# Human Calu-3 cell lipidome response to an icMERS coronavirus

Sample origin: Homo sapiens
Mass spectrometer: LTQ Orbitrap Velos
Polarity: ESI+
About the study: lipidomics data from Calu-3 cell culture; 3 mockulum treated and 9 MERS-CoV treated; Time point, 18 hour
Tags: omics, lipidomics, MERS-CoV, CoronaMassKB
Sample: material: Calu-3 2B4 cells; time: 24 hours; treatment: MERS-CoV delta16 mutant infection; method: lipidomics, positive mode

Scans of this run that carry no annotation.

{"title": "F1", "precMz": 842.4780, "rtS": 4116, "msms": [[184.0737, 100], [203.1800, 5], [285.2426, 4], [495.4420, 22], [521.4576, 23], [569.4578, 9], [571.4731, 4], [597.4885, 18], [625.5200, 10], [842.4777, 63]]}

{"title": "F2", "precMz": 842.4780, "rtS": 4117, "msms": [[184.0166, 10], [495.5306, 46], [521.5542, 90], [569.5541, 19], [571.6278, 9], [575.6934, 8], [597.6280, 36], [625.6267, 25], [825.1271, 10], [825.8201, 100]]}

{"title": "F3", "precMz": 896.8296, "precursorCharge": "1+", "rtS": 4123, "msms": [[451.5278, 20], [455.3430, 25], [479.5375, 29], [593.5662, 15], [625.6804, 14], [693.7946, 13], [837.7999, 19], [861.8516, 13], [878.8792, 34], [879.8289, 100]]}

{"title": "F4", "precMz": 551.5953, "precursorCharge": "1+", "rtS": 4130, "msms": [[534.7465, 100]]}

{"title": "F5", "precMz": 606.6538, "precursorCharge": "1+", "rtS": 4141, "msms": [[228.1966, 42], [284.3081, 89], [300.3295, 36], [340.4036, 100], [356.4207, 48], [368.3880, 12], [396.4735, 72], [551.3642, 32], [588.8425, 23], [589.7587, 23]]}

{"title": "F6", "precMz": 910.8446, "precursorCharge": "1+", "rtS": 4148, "msms": [[184.0735, 100], [213.1870, 23], [375.1577, 29], [376.1682, 53], [377.1691, 28], [451.4475, 25], [479.4824, 47], [507.5081, 25], [793.5978, 44], [850.8755, 36]]}

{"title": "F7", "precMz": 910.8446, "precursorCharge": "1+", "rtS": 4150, "msms": [[441.3345, 36], [469.3979, 51], [479.5170, 65], [635.6996, 32], [735.8043, 44], [852.7646, 77], [863.7142, 38], [875.8463, 29], [893.0787, 73], [893.9912, 100]]}

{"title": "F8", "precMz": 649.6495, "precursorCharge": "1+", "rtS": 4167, "msms": [[323.3129, 33], [351.3795, 69], [375.3981, 34], [379.3767, 63], [393.3695, 69], [407.4490, 100], [435.4282, 82], [463.5184, 49], [607.7451, 41], [631.6202, 75]]}

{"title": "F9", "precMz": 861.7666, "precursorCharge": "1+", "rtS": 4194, "msms": [[538.4941, 15], [539.6065, 13], [540.5833, 16], [579.6519, 15], [602.7012, 17], [605.2120, 17], [633.7079, 21], [802.0225, 16], [843.9200, 100], [844.8275, 66]]}

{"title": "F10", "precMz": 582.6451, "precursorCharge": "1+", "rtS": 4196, "msms": [[563.7511, 100], [564.7003, 13]]}

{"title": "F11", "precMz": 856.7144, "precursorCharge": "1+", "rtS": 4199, "msms": [[183.9733, 100], [573.5764, 6], [574.5213, 5], [599.5460, 19], [600.5604, 12], [601.5732, 5], [627.6284, 4], [628.6777, 4], [837.8218, 9], [838.8120, 15]]}

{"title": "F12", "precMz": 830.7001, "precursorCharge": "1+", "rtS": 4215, "msms": [[183.9500, 100], [812.8121, 4]]}

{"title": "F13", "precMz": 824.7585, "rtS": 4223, "msms": [[523.6887, 35], [524.6773, 81], [525.5935, 55], [549.7717, 33], [550.7390, 100], [551.6357, 73], [552.6275, 18], [577.7464, 24], [578.6929, 80], [579.6016, 65]]}

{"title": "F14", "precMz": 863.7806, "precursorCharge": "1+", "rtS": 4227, "msms": [[313.2355, 43], [339.3681, 28], [507.5208, 29], [533.5456, 57], [551.6251, 95], [569.5104, 40], [589.5495, 34], [607.7244, 22], [845.6787, 100], [846.7624, 40]]}

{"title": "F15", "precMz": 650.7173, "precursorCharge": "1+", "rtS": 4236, "msms": [[282.3156, 4], [296.3323, 5], [300.3265, 24], [338.3777, 4], [340.3577, 14], [341.3614, 20], [342.3656, 6], [352.3942, 6], [356.3896, 19], [650.7121, 100]]}

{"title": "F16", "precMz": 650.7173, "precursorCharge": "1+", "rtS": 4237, "msms": [[300.2970, 7], [370.4159, 4], [632.7620, 23], [633.7119, 100]]}

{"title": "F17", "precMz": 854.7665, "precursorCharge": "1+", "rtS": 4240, "msms": [[184.0736, 100], [185.0780, 9], [550.4980, 10], [551.4982, 8], [573.4846, 13], [576.5032, 15], [577.5162, 15], [578.5132, 10], [598.4965, 12], [599.4908, 22]]}

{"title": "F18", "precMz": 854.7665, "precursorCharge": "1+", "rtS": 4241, "msms": [[509.5800, 32], [510.6050, 58], [571.6027, 13], [572.6833, 33], [573.6053, 11], [597.6437, 40], [598.6517, 100], [599.6706, 19], [600.6425, 15], [838.7606, 43]]}

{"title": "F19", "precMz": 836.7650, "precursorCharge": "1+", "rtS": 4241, "msms": [[523.5563, 5], [535.5765, 5], [537.5596, 100], [549.5561, 41], [551.5674, 6], [563.5891, 87], [565.5700, 22], [577.5764, 62], [591.6032, 32], [819.7485, 17]]}

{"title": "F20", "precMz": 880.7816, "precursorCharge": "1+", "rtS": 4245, "msms": [[574.5853, 18], [597.5306, 38], [598.5552, 79], [599.5627, 50], [600.5634, 55], [601.5865, 17], [623.5609, 33], [624.5573, 100], [625.5875, 51], [626.5737, 17]]}

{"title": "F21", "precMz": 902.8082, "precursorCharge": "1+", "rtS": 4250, "msms": [[578.6669, 28], [579.6489, 21], [601.6707, 16], [602.6683, 37], [603.6433, 36], [628.6455, 25], [629.6464, 26], [867.9057, 16], [884.9079, 26], [885.9025, 100]]}

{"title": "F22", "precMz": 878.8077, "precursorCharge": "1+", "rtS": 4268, "msms": [[577.6723, 32], [578.6721, 100], [579.6443, 94], [603.6731, 11], [604.6531, 41], [605.6677, 45], [861.1033, 5], [861.9168, 23]]}

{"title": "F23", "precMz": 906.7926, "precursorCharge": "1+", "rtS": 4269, "msms": [[601.6599, 22], [604.7031, 22], [605.6774, 48], [606.6873, 50], [607.6796, 24], [621.6145, 28], [622.6486, 14], [623.6418, 20], [649.6396, 100], [890.0298, 19]]}

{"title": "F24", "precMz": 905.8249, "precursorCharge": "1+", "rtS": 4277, "msms": [[601.5296, 6], [603.6213, 14], [604.5744, 54], [605.5926, 100], [606.5730, 72], [621.5447, 7], [649.6484, 7], [887.8120, 5], [888.8385, 33]]}

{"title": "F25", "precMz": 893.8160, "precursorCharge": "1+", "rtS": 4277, "msms": [[551.5999, 61], [563.5823, 35], [564.6700, 52], [565.6436, 55], [577.5865, 76], [593.6158, 61], [594.7259, 43], [874.9293, 40], [875.9388, 100], [876.9016, 58]]}

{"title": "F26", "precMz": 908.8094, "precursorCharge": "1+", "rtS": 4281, "msms": [[563.6517, 100], [603.6922, 4], [609.6733, 11], [623.6172, 6], [625.6573, 71], [626.6306, 29], [627.6305, 6], [649.6299, 5], [651.6654, 38], [891.8709, 48]]}

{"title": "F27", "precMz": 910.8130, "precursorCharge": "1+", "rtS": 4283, "msms": [[184.0731, 76], [313.2493, 33], [603.5445, 36], [604.5430, 63], [605.5413, 97], [606.5428, 41], [625.5226, 44], [626.5205, 92], [627.5252, 100], [628.5292, 34]]}

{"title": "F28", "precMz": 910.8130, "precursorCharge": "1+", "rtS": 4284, "msms": [[563.6080, 32], [564.5970, 100], [565.5953, 86], [625.6101, 23], [626.5865, 41], [627.5938, 47], [651.5684, 16], [652.5974, 40], [653.6101, 50], [893.8334, 85]]}

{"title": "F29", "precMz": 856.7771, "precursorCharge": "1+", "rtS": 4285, "msms": [[184.0736, 100], [185.0771, 12]]}

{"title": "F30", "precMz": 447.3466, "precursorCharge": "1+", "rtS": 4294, "msms": [[85.0424, 21], [99.0591, 19], [141.0273, 73], [148.9738, 6], [289.0677, 100], [307.1687, 30]]}
